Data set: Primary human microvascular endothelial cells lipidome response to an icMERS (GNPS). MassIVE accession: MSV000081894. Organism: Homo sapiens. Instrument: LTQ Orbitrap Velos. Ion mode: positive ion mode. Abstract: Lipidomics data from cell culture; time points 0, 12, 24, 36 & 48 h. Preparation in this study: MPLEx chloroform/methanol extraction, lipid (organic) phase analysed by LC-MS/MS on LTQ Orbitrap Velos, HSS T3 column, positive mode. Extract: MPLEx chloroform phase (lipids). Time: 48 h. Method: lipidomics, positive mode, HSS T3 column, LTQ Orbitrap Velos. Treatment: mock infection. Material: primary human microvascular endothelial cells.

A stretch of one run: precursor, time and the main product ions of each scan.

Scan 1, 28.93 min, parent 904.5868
- 887.8262,85
- 886.7789,100
- 882.3772,39
- 874.5358,50
- 872.7291,18
- 868.9842,34
- 861.5345,19
- 850.6321,16
- 844.7559,25
- 843.4354,23
- 817.7577,24
- 804.8672,28
- 719.8185,18
- 691.3777,22
- 659.5768,22
- 658.9144,25
- 645.5660,19
- 566.4603,19
- 473.2476,16
- 286.9518,32
- 255.1873,25
- 227.2708,40

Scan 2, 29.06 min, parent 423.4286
- 406.3779,7
- 405.4007,100
- 395.3593,2
- 393.2454,3
- 391.2969,2
- 387.3437,12
- 378.4247,2
- 377.3816,49
- 367.2109,14
- 365.3826,4
- 363.3405,4
- 349.4199,7
- 335.3910,2
- 301.2430,3
- 281.3202,2
- 165.1688,2
- 140.1102,54
- 123.1203,3

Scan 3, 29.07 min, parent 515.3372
- 459.2642,16
- 441.2531,4
- 403.2016,100
- 385.1911,2
- 347.1391,46
- 291.0768,9

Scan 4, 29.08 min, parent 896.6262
- 255.2309,36
- 227.1996,98
- 199.1685,100
- 171.1373,33
- 155.0697,2
- 111.0435,3
- 99.0434,2

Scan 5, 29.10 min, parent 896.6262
- 887.3285,3
- 880.7880,2
- 879.7617,47
- 879.1349,23
- 860.7202,4
- 837.7984,3
- 837.0185,3
- 711.8097,10
- 689.7456,2
- 681.4818,2
- 637.6937,3
- 636.6603,7
- 503.4463,3
- 487.3275,6
- 459.3190,5
- 327.1256,3
- 283.1654,3
- 255.7828,4
- 255.1743,71
- 243.2957,3
- 227.2153,100
- 199.1637,73

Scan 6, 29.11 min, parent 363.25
- 363.2495,100
- 345.3143,2
- 307.1083,3
- 251.1965,6
- 251.1244,37
- 251.0466,2
- 149.0228,3
- 138.9997,8
- 137.1318,1
- 123.1165,2
- 111.1161,1
- 109.1003,1
- 97.1006,1

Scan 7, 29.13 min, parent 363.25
- 345.3475,35
- 307.1888,20
- 306.3607,3
- 305.3289,6
- 293.2516,2
- 289.2829,2
- 287.3569,2
- 279.2727,2
- 265.2162,4
- 251.1677,100
- 247.2311,6
- 209.0907,2
- 153.1287,2
- 151.1501,3
- 149.0904,5
- 139.0718,5
- 123.1475,4

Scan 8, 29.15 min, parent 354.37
- 337.2808,7
- 336.3416,100
- 326.3148,15
- 319.2708,4
- 312.3010,4
- 309.3122,12
- 256.2947,3

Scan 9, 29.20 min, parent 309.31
- 293.2830,56
- 291.2561,100
- 275.2795,38
- 273.2702,11
- 263.2410,13
- 253.2809,8
- 251.2236,40
- 225.2352,14
- 211.2558,7
- 207.1145,7
- 193.2283,10
- 179.1601,8
- 165.1073,21
- 151.0901,13
- 137.1569,12
- 125.1363,9
- 123.1022,24
- 109.0961,18
- 97.1306,15
- 95.1268,11
- 83.1012,9
- 81.1057,7

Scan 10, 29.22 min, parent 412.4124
- 397.3657,2
- 395.2665,100
- 394.3314,29
- 377.3354,5
- 367.3071,3
- 366.3561,2
- 357.2617,5
- 356.2632,13
- 355.3534,4
- 353.2979,4
- 352.3715,4
- 301.2207,3
- 300.2503,3
- 298.3062,2
- 287.1506,3
- 123.0760,3

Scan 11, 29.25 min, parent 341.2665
- 323.3143,73
- 313.3750,10
- 296.2210,9
- 295.2435,5
- 285.3039,100
- 267.2182,65
- 257.2995,6
- 247.2412,5
- 229.2120,16
- 179.1529,4
- 165.1785,7
- 155.1270,6
- 153.1532,6
- 151.1904,5
- 137.1804,14
- 135.1252,5
- 123.1044,16
- 117.0596,10
- 109.1346,20
- 97.0299,35
- 95.1014,36
- 81.1102,23

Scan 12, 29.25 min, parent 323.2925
- 323.2921,100
- 305.2826,36
- 277.2874,15
- 221.1891,15
- 183.1375,14
- 179.1786,13
- 179.1424,17
- 165.1630,24
- 165.1269,16
- 155.1061,22
- 151.1475,43
- 151.1113,17
- 137.1320,50
- 137.0956,20
- 127.0749,19
- 123.1163,60
- 123.0799,18
- 113.0591,46
- 111.1162,18
- 109.1007,68
- 97.1005,21
- 95.0849,45

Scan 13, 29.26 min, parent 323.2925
- 305.2475,100
- 287.2403,13
- 277.2782,28
- 267.1879,12
- 253.2117,13
- 249.2385,11
- 239.1774,21
- 225.1560,17
- 221.1597,8
- 211.1482,14
- 207.1728,9
- 197.1308,15
- 193.1653,10
- 183.1436,12
- 179.1623,11
- 169.1047,9
- 165.1464,11
- 155.0875,6
- 151.1342,10
- 137.1142,10
- 123.1063,9
- 109.0944,7

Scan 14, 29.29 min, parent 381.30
- 364.4373,4
- 363.3478,100
- 345.3533,29
- 325.3040,22
- 321.3176,5
- 293.2664,4
- 279.3398,5
- 237.2698,6
- 223.2612,5
- 195.1658,6
- 191.2361,5
- 179.1500,8
- 165.1309,8
- 153.1896,4
- 151.1569,16
- 139.1744,4
- 137.1580,17
- 125.1225,8
- 123.1032,19
- 111.1158,8
- 109.0844,12
- 97.1269,6

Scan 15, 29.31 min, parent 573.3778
- 565.0776,13
- 564.3006,57
- 556.5438,23
- 555.4986,100
- 554.5270,17
- 538.4609,9
- 537.6421,7
- 528.5028,5
- 517.2783,38
- 515.6564,19
- 514.5620,6
- 513.5582,9
- 499.4521,8
- 485.4421,15
- 461.3912,33
- 447.2060,6
- 426.4478,5
- 422.8787,7
- 337.3887,6
- 307.3780,6
- 291.1951,6
- 287.3191,18

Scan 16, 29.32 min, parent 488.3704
- 453.3339,9
- 345.2039,10
- 251.1631,94
- 233.1525,100
- 215.1421,14
- 209.1528,16
- 205.1578,53
- 195.1371,12
- 191.1423,19
- 187.1471,9
- 181.0849,8
- 177.0902,11
- 167.0694,5
- 165.1630,8
- 163.1474,9
- 163.1110,6
- 163.0747,6
- 149.1319,8
- 149.0954,17
- 139.0746,5
- 135.1163,6
- 135.0799,16

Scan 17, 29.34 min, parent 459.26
- 459.2598,15
- 403.2383,24
- 403.1986,100
- 402.2254,11
- 347.1391,45
- 291.0764,7

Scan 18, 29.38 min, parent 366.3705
- 349.3244,100
- 339.3597,5
- 331.3474,20
- 323.3124,6
- 311.2515,9
- 307.3294,4
- 297.3708,7
- 283.2805,6
- 269.3047,5
- 255.2463,6
- 225.2312,4
- 207.1948,6
- 191.2141,6
- 165.1724,10
- 151.1320,14
- 137.1205,6
- 125.1565,5
- 123.0871,11
- 111.1194,5
- 109.1108,10
- 97.1049,5
- 95.1219,7

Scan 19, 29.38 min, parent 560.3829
- 515.3262,6
- 459.2637,41
- 448.4095,12
- 441.2537,2
- 421.3992,10
- 403.2013,100
- 347.1389,19
- 336.2852,4
- 309.2768,8
- 291.0763,2
- 227.1998,5
- 140.1427,22

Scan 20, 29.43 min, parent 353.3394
- 353.3356,100
- 335.3279,16
- 317.3196,9
- 191.1779,21
- 177.1635,8
- 167.1427,8
- 165.1630,16
- 163.1476,9
- 151.1474,28
- 149.1320,23
- 149.0590,7
- 139.1116,7
- 137.1318,21
- 135.1160,13
- 125.1317,7
- 125.0952,9
- 123.1163,51
- 121.1006,12
- 111.1162,31
- 109.1006,58
- 97.1005,35
- 95.0849,33

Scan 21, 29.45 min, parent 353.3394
- 336.4112,10
- 335.3270,100
- 317.3180,29
- 309.2832,7
- 297.2612,12
- 279.2176,6
- 269.2491,5
- 240.2316,5
- 233.2080,9
- 207.1976,7
- 205.2338,5
- 193.1942,7
- 179.1769,5
- 167.1155,4
- 165.1613,7
- 149.0784,4
- 139.0957,5
- 137.1403,8
- 125.1390,6
- 123.1005,12
- 111.1183,6
- 109.1163,9

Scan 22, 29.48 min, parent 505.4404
- 496.9456,9
- 488.3954,7
- 487.4795,16
- 393.9552,4
- 393.2937,100
- 351.3146,5
- 281.1771,26
- 239.1107,2

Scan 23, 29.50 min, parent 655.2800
- 649.8726,7
- 630.6696,5
- 599.2521,24
- 595.4977,12
- 543.1877,18
- 486.4521,6
- 478.8595,4
- 456.3912,5
- 401.3541,5
- 369.1898,8
- 312.2965,100
- 311.2930,98
- 239.1373,5
- 237.9887,7
- 218.1549,4
- 181.8563,5
- 180.8702,5
- 141.8305,4
- 133.0853,10
- 111.1167,5
- 95.0846,5
- 91.9030,4

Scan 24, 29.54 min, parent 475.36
- 459.0132,2
- 458.3258,100
- 456.8497,3
- 419.2329,57
- 418.2812,19
- 417.3756,3
- 332.1582,2
- 326.3120,3
- 325.3192,5

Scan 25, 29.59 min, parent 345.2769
- 345.2775,100
- 289.0979,2
- 243.1737,2
- 219.1372,3
- 201.1267,38
- 187.1109,1
- 177.0904,1
- 173.0954,4
- 149.0592,2

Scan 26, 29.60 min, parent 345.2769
- 327.1991,9
- 289.1355,5
- 251.2056,4
- 243.2433,8
- 233.0959,2
- 219.1089,10
- 217.1921,3
- 205.1551,2
- 201.1101,100
- 173.1763,5
- 149.0403,2

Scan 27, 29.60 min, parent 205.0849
- 205.0874,74
- 188.7829,27
- 187.1478,33
- 185.0312,25
- 177.1249,56
- 177.0888,50
- 163.1475,34
- 163.1120,43
- 157.8093,35
- 149.1318,85
- 149.0959,43
- 149.0599,52
- 135.1169,83
- 135.0800,80
- 123.1161,35
- 121.1007,100
- 107.0852,36

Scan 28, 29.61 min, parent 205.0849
- 187.1284,9
- 177.2162,6
- 163.2026,12
- 149.0890,100
- 147.0709,3
- 95.0280,4

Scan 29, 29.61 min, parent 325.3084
- 307.2989,37
- 293.2959,30
- 292.2993,23
- 269.1892,31
- 163.1472,33
- 151.1475,45
- 149.1317,44
- 139.1114,32
- 137.1322,25
- 135.1163,35
- 135.0799,27
- 125.1319,26
- 125.0960,31
- 123.1164,82
- 121.1008,43
- 111.1164,67
- 111.0797,26
- 109.1008,97
- 107.0851,27
- 99.0800,24
- 97.1006,100
- 95.0849,85

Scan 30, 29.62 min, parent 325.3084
- 308.0519,4
- 307.2779,100
- 289.2734,21
- 269.1958,16
- 267.1931,4
- 255.2431,16
- 241.2264,13
- 227.1792,14
- 213.1504,12
- 199.1367,12
- 191.1624,5
- 185.1159,8
- 181.1633,4
- 171.1577,5
- 167.1226,4
- 157.1436,4
- 143.0967,4
- 137.1821,4
- 125.1235,4
- 123.1479,5
- 111.0997,4
- 109.1067,4

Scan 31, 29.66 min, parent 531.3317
- 475.3013,58
- 475.2439,58
- 474.2809,35
- 454.7508,12
- 419.1927,100
- 418.2245,43
- 403.8346,12
- 398.3647,11
- 387.4414,12
- 363.1490,26
- 346.4141,9
- 321.3390,11
- 226.0485,10
- 154.8214,12
- 138.9419,10
- 109.9245,10

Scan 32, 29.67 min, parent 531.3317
- 514.4904,7
- 513.4597,42
- 503.1853,3
- 497.5810,3
- 496.3318,2
- 495.3208,4
- 485.4863,3
- 476.1086,3
- 475.2558,100
- 474.3450,10
- 473.5620,9
- 471.5084,4
- 457.2139,5
- 446.3935,10
- 419.2470,9
- 418.2810,5
- 401.1947,2
- 377.2717,3
- 361.3580,3

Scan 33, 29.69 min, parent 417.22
- 399.4449,7
- 375.1245,10
- 363.1426,12
- 361.1429,100
- 319.1107,7
- 305.1592,4

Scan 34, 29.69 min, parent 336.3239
- 336.3248,100
- 319.2982,16
- 318.3148,3
- 301.2878,8
- 192.1740,4
- 180.1741,4
- 178.1587,3
- 166.1583,3
- 164.1430,3
- 161.1317,3
- 152.1430,4
- 150.1272,3
- 149.1319,3
- 138.1272,4
- 135.1163,3
- 124.1118,3
- 123.1164,3
- 121.1008,3
- 111.1163,7
- 109.1007,5
- 97.1006,11
- 95.0848,5

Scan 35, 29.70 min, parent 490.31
- 434.2516,26
- 433.2487,5
- 416.2062,4
- 378.1894,100
- 377.1864,40
- 351.3210,3
- 342.9841,3
- 322.1268,17
- 321.1241,10
- 309.2773,30
- 304.9071,2
- 272.7340,2
- 253.1692,4
- 252.1662,7
- 251.1642,4
- 235.1589,5
- 234.1563,8
- 233.1519,3
- 207.1638,3
- 123.1159,3
- 109.1001,3
- 97.0642,2

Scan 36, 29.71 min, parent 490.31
- 473.3740,100
- 472.3069,28
- 455.1754,4
- 434.2624,90
- 433.2707,20
- 430.4841,2
- 378.2966,7
- 351.2962,3
- 309.3262,10

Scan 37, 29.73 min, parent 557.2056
- 548.9558,3
- 540.8088,3
- 540.0163,100
- 538.8503,12
- 521.3236,3
- 501.3221,8
- 500.5247,3
- 499.4789,3
- 497.4293,2
- 413.0887,2
- 340.0662,10
- 183.1797,9

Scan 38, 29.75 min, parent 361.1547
- 343.2955,13
- 319.0739,12
- 307.1157,12
- 306.2155,3
- 305.0860,100
- 277.2552,2
- 263.1581,11
- 235.1488,3
- 151.1946,4

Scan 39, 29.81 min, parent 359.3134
- 342.2954,7
- 341.3107,100
- 323.3190,2
- 303.1673,12
- 301.2546,3
- 289.2749,5
- 275.2399,4
- 237.1997,3
- 233.1930,7
- 229.2175,3
- 219.0038,7
- 215.2019,8
- 205.0422,7
- 201.2128,3
- 192.1247,3
- 191.1215,53
- 189.1776,2
- 177.1951,3
- 163.2137,4
- 149.1153,5
- 135.1404,4
- 123.1517,3

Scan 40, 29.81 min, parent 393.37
- 393.3662,100
- 376.2579,8
- 375.3595,9
- 351.3608,10
- 335.3292,14
- 281.2434,5
- 233.2257,4
- 193.1946,4
- 191.1788,5
- 177.1632,4
- 165.1629,8
- 163.1473,4
- 151.1475,23
- 149.1317,5
- 137.1320,12
- 127.1111,4
- 123.1163,24
- 121.1004,5
- 111.1162,8
- 109.1006,36
- 97.1005,7
- 95.0848,14

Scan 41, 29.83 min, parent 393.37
- 376.2596,49
- 375.3261,100
- 357.3669,10
- 351.2846,4
- 347.3015,4
- 337.2986,6
- 335.3012,18
- 281.2172,9
- 249.1740,3
- 233.1750,8
- 205.2235,3
- 193.2095,7
- 191.2094,7
- 179.2273,4
- 163.1736,3
- 151.1375,23
- 149.0864,3
- 137.1000,6
- 125.0746,5
- 123.1169,8
- 109.0735,14
- 95.0900,4

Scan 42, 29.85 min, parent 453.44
- 436.4139,41
- 435.4314,100
- 406.3843,11
- 322.3083,16
- 233.1513,13
- 233.1168,27
- 210.1844,13
- 205.1582,23
- 205.1213,16
- 191.1424,20
- 191.1058,65
- 155.1169,17
- 149.0956,10
- 149.0597,18
- 137.1323,12
- 135.0798,20
- 123.1165,23
- 121.1006,15
- 111.1164,16
- 109.1007,23
- 97.1005,14
- 95.0847,47

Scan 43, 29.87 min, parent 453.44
- 444.8009,3
- 438.4264,4
- 436.4254,24
- 435.4325,100
- 425.4927,6
- 418.3604,3
- 417.4215,6
- 411.3632,2
- 397.3842,20
- 395.3659,4
- 393.4194,9
- 383.3795,3
- 379.4423,4
- 331.1820,4
- 327.2567,6
- 239.2799,3
- 235.0544,3
- 233.1809,23
- 205.2497,4
- 191.1960,8
- 187.2101,3
- 168.9372,3

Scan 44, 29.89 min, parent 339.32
- 322.2849,10
- 321.3073,100
- 309.3544,5
- 303.3456,35
- 283.1732,17
- 281.2597,4
- 265.2858,7
- 247.3068,5
- 227.2224,4
- 225.1474,5
- 207.2494,4
- 197.1928,4
- 179.1485,4
- 177.2178,4
- 163.1133,6
- 151.1122,7
- 149.1874,4
- 135.1748,5
- 123.1158,10
- 97.0907,7
- 95.1133,8
- 80.9964,5

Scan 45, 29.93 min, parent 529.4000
- 473.2794,100
- 417.2171,61
- 361.1545,3
- 267.1134,13
- 211.0513,4

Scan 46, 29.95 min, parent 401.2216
- 401.2221,100
- 383.3294,5
- 365.3185,2
- 345.1600,31
- 311.2928,2
- 289.0976,2
- 175.1110,1
- 149.0592,1
- 123.1162,1
- 109.1008,1
- 95.0849,1

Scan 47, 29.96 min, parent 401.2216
- 384.3334,5
- 383.3728,52
- 365.3459,19
- 355.4057,5
- 346.2128,5
- 345.2112,100
- 300.3576,2
- 299.3164,2
- 289.2063,3
- 275.2615,4
- 271.2171,3
- 247.2791,3
- 233.2366,3
- 229.1522,3
- 219.2175,3
- 217.2198,3
- 201.2396,2
- 189.1959,3
- 177.2171,2

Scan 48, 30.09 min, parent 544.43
- 527.4626,31
- 526.4127,56
- 525.5170,5
- 512.5331,7
- 509.3358,12
- 508.4943,5
- 500.3076,3
- 499.4319,6
- 489.3858,6
- 488.3065,100
- 487.5284,32
- 486.5101,9
- 481.3575,7
- 458.4151,7
- 457.1823,16
- 432.3277,6
- 431.4916,12
- 430.4023,4
- 391.4350,4
- 390.3779,6
- 277.2509,4
- 227.2372,4

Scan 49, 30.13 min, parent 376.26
- 359.3475,67
- 358.3793,74
- 347.2785,5
- 341.3381,13
- 331.2372,4
- 321.1395,100
- 320.3402,18
- 319.3661,4
- 313.1935,4
- 306.2803,4
- 302.2012,10
- 299.2845,4
- 294.3486,6
- 293.2182,26
- 265.0421,6
- 250.2748,16
- 236.2578,10
- 152.1794,6
- 151.1908,6
- 123.1478,7
- 113.0040,6
- 109.1379,4

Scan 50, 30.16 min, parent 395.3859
- 395.3817,11
- 339.2463,6
- 233.2256,12
- 193.1943,12
- 191.1787,28
- 179.1788,10
- 177.1632,8
- 165.1631,23
- 163.1475,9
- 151.1475,66
- 149.1319,28
- 139.1476,8
- 137.1320,51
- 135.1161,9
- 127.1112,19
- 125.1319,28
- 123.1163,78
- 121.1005,6
- 111.1163,64
- 109.1006,100
- 97.1005,61
- 95.0849,46

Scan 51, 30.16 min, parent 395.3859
- 377.3429,86
- 359.4075,75
- 351.3790,20
- 339.2562,27
- 275.3047,16
- 235.2614,30
- 233.2083,40
- 207.2097,20
- 193.1786,65
- 191.1839,35
- 179.2119,38
- 165.1812,70
- 153.1680,14
- 151.1428,100
- 139.1046,23
- 137.1121,54
- 125.1170,42
- 123.1062,68
- 111.1291,42
- 109.1022,95
- 97.1259,38
- 95.0972,39

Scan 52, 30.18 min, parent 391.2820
- 374.3232,5
- 373.3977,45
- 345.4262,3
- 335.2773,11
- 333.3185,10
- 321.3784,4
- 307.2202,11
- 293.2744,6
- 289.1695,20
- 279.1495,96
- 275.2899,4
- 265.2776,8
- 261.1110,45
- 251.2460,10
- 247.2235,6
- 233.0954,30
- 167.0141,18
- 149.0261,100
- 141.1633,15
- 123.1335,5
- 113.0956,46
- 85.0943,17

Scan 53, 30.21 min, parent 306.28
- 291.3305,7
- 289.1461,56
- 288.2626,100
- 276.0107,7
- 265.1011,6
- 264.1307,9
- 252.1137,7
- 251.0547,29
- 250.0088,42
- 246.1445,10
- 243.2305,6
- 234.2687,8
- 194.1570,6
- 193.1040,6
- 192.1728,13
- 180.1746,18
- 176.2255,14
- 175.1574,8
- 166.1432,14
- 163.0812,8
- 153.1763,7
- 110.0533,12

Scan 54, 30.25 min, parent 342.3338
- 342.3291,100
- 324.3247,29
- 314.3406,30
- 312.3244,4
- 300.3252,11
- 298.3085,2
- 296.3286,2
- 286.2810,7
- 282.3142,8
- 270.3153,1
- 268.2722,2
- 156.1176,1
- 137.1323,1
- 124.1197,2
- 123.1161,2
- 118.0859,1
- 111.1157,2
- 110.1034,1
- 109.1003,3
- 97.1006,3
- 96.0881,3
- 95.0849,4

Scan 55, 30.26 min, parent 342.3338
- 325.3447,9
- 324.3604,100
- 298.3176,4
- 286.2734,16
- 282.2693,8
- 250.2616,3
- 123.1654,4
- 81.1118,3

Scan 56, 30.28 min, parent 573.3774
- 564.9498,2
- 564.0545,3
- 556.5186,5
- 555.4460,100
- 554.7446,8
- 537.5554,4
- 528.4709,2
- 527.4190,2
- 517.3611,4
- 515.4540,12
- 513.3436,4
- 510.5284,3
- 499.3863,3
- 485.5186,3
- 461.4998,11
- 288.2925,3
- 287.3049,21
- 286.3229,21

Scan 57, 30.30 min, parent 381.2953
- 363.3198,100
- 345.3455,21
- 339.3651,7
- 338.4198,7
- 335.3482,21
- 325.3121,19
- 321.2458,5
- 307.3626,8
- 293.2900,5
- 279.2306,7
- 265.2820,6
- 237.1734,6
- 205.2551,5
- 195.2040,8
- 193.1688,5
- 165.1604,6
- 151.1639,10
- 137.0720,10
- 125.1459,6
- 123.0950,16
- 109.1112,7
- 97.1171,5

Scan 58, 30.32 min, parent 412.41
- 396.0464,3
- 395.2957,100
- 394.3474,58
- 385.2801,2
- 377.3626,4
- 376.4172,3
- 367.3897,4
- 366.3890,5
- 357.2073,11
- 356.2380,23
- 355.2021,3
- 352.4266,6
- 349.3801,4
- 343.2403,3
- 328.1967,2
- 301.1411,7
- 298.3055,3
- 261.1884,3
- 245.1506,2

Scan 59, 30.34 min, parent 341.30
- 323.2935,93
- 305.2968,7
- 296.3320,5
- 285.2698,100
- 267.2401,67
- 228.2213,15
- 193.1982,4
- 187.1174,6
- 170.1288,10
- 165.1663,6
- 155.1488,8
- 153.1688,5
- 151.1470,9
- 137.0981,14
- 125.0692,7
- 123.0711,20
- 111.0929,22
- 109.0772,30
- 99.0635,3
- 97.0983,34
- 95.0963,34
- 85.0930,9

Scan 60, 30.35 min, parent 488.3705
- 453.3343,7
- 345.2041,15
- 251.1631,90
- 233.1526,100
- 215.1422,14
- 209.1527,20
- 205.1580,51
- 195.1370,15
- 191.1421,17
- 187.1472,11
- 181.0852,8
- 177.0902,11
- 165.1633,8
- 163.1474,11
- 163.0745,7
- 153.0904,5
- 149.1319,8
- 149.0954,17
- 139.0749,5
- 135.1165,6
- 135.0797,14
- 121.1005,6

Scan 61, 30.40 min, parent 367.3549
- 349.3453,18
- 349.2161,18
- 322.3080,27
- 191.1785,20
- 177.1633,11
- 169.1579,12
- 165.1638,25
- 163.1473,24
- 151.1475,48
- 149.1320,22
- 137.1319,49
- 135.1162,24
- 127.1117,12
- 125.1317,23
- 123.1163,100
- 121.1008,24
- 111.1163,58
- 109.1006,86
- 107.0850,17
- 99.0797,12
- 97.1004,55
- 95.0848,59

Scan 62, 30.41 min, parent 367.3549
- 350.3246,4
- 349.3555,100
- 339.3213,4
- 331.3811,18
- 321.3285,2
- 311.3446,6
- 309.2721,4
- 297.3519,3
- 293.3334,3
- 283.3092,4
- 255.1882,2
- 251.2863,3
- 247.2417,3
- 233.2762,3
- 205.1893,5
- 179.2194,4
- 165.1917,7
- 125.1331,4
- 123.1312,9
- 111.1336,5
- 97.1007,3
- 95.1182,4

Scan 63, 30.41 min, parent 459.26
- 459.2584,14
- 441.2538,2
- 403.2376,44
- 403.1974,100
- 402.2256,20
- 347.1391,69
- 346.1649,5
- 291.0771,17
- 197.0350,3
- 149.0592,2
- 109.1006,2
